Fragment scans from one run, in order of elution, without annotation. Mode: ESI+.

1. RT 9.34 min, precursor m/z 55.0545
1. [55.0545]=100
2. [53.0389]=35
3. [53.0025]=20
4. [51.0232]=2

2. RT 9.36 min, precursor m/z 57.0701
1. [53.0025]=100

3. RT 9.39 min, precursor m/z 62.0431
1. [62.0432]=100
2. [59.5213]=6
3. [56.4385]=4

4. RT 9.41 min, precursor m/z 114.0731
1. [108.9581]=18
2. [91.0572]=64
3. [90.9475]=73
4. [86.0712]=2
5. [73.0467]=16
6. [72.9370]=100
7. [72.0807]=3
8. [68.0495]=3

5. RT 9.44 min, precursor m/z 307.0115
1. [307.0121]=100
2. [235.9757]=7
3. [168.0739]=4
4. [167.8241]=4
5. [156.0088]=73
6. [120.0376]=4
7. [88.0390]=25
8. [62.0153]=3
9. [52.9321]=3
10. [51.0485]=2
11. [50.0014]=3

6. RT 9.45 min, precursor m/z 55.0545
1. [55.0545]=100
2. [53.0389]=40
3. [53.0025]=21
4. [51.0232]=2

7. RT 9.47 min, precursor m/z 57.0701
1. [53.0025]=100

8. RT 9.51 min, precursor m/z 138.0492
1. [128.9506]=92
2. [123.9961]=2
3. [114.9709]=5
4. [110.0960]=2
5. [110.0602]=4
6. [106.9791]=5
7. [104.1346]=2
8. [96.9602]=2
9. [96.0887]=4
10. [95.0856]=3
11. [91.1131]=2
12. [89.9396]=3
13. [88.9682]=19
14. [82.0729]=3
15. [72.9370]=4
16. [70.9579]=4
17. [55.9346]=100

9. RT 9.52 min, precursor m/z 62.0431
1. [62.0431]=100
2. [59.5214]=10

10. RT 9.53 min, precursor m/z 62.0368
1. [62.0369]=100
2. [59.5212]=15

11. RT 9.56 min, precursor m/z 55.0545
1. [55.0545]=100
2. [53.0389]=38
3. [53.0025]=21
4. [51.0234]=1

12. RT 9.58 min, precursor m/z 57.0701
1. [53.0025]=100

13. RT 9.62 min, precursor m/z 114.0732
1. [108.9581]=17
2. [91.0572]=75
3. [90.9475]=68
4. [86.0712]=2
5. [80.0343]=4
6. [73.0467]=19
7. [72.9370]=100
8. [72.0807]=4
9. [71.0290]=11
10. [69.0698]=6

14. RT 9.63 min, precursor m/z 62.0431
1. [62.0431]=100
2. [59.5212]=9

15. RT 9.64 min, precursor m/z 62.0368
1. [62.0368]=100
2. [59.5213]=6
3. [58.3383]=6
4. [58.2849]=5
5. [57.1339]=5

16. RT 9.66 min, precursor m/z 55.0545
1. [55.0545]=100
2. [53.0389]=37
3. [53.0025]=19
4. [51.0232]=2

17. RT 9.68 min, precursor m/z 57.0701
1. [53.0025]=100

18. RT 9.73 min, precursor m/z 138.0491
1. [128.9505]=100
2. [125.9606]=4
3. [121.0287]=6
4. [114.9707]=6
5. [110.0595]=4
6. [101.8967]=2
7. [96.0885]=5
8. [91.1131]=39
9. [88.9682]=16
10. [82.0730]=3
11. [81.0701]=2
12. [70.9578]=7
13. [55.9346]=100

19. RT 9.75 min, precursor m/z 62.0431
1. [62.0431]=100
2. [59.5212]=12
3. [58.0676]=4
4. [55.4002]=4
5. [50.0594]=4

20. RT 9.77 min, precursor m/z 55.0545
1. [55.0545]=100
2. [53.0389]=39
3. [53.0024]=16
4. [51.0231]=2

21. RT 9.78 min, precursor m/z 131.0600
1. [131.0602]=100
2. [125.9608]=53
3. [112.9670]=2
4. [112.9600]=1
5. [108.9577]=2
6. [107.9503]=31
7. [103.0541]=2
8. [97.0093]=4
9. [90.9474]=6
10. [89.9398]=18
11. [88.0755]=4
12. [88.0042]=5
13. [72.9370]=8
14. [72.0801]=1
15. [71.9402]=6
16. [71.9292]=22
17. [55.9346]=2

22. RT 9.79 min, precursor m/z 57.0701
1. [53.0025]=100

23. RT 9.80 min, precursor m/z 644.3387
1. [644.3390]=26
2. [626.3312]=6
3. [258.1089]=2
4. [184.0730]=100
5. [104.1068]=21
6. [86.0962]=3

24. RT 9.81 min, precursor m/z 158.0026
1. [134.9715]=8
2. [129.9796]=4
3. [125.0022]=100
4. [116.9682]=5
5. [116.9614]=9
6. [115.9641]=6
7. [112.0752]=4
8. [111.9686]=5
9. [106.9918]=29
10. [97.0074]=26
11. [75.9354]=4

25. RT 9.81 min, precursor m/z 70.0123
1. [70.0125]=3
2. [67.5099]=20
3. [58.5047]=4
4. [56.9650]=100
5. [56.3277]=2
6. [50.4766]=3

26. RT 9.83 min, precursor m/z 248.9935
1. [223.8773]=4
2. [203.0791]=19
3. [203.0504]=8
4. [203.0006]=46
5. [154.1604]=3
6. [129.0489]=10
7. [128.0448]=16
8. [122.0353]=74
9. [121.0316]=100
10. [111.0872]=10
11. [110.0839]=3
12. [107.0476]=36
13. [65.9302]=2

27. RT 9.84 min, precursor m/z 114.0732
1. [108.9581]=17
2. [91.0572]=93
3. [90.9475]=66
4. [86.0711]=2
5. [80.0342]=5
6. [79.0208]=2
7. [73.0467]=22
8. [72.9370]=100
9. [72.0808]=4
10. [71.0290]=12
11. [69.0699]=6
12. [68.0495]=3

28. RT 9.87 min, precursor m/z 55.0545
1. [55.0545]=100
2. [53.0389]=45
3. [53.0025]=18
4. [51.0232]=2

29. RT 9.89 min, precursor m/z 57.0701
1. [53.0025]=100

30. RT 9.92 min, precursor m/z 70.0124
1. [67.5099]=24
2. [66.5361]=2
3. [66.1996]=2
4. [62.4868]=2
5. [60.8993]=2
6. [58.5048]=7
7. [56.9650]=100
8. [53.9321]=2

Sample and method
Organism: Homo sapiens
Method: LC-MS/MS positive, data-dependent MS2 setting IE2
Material: plasma
Data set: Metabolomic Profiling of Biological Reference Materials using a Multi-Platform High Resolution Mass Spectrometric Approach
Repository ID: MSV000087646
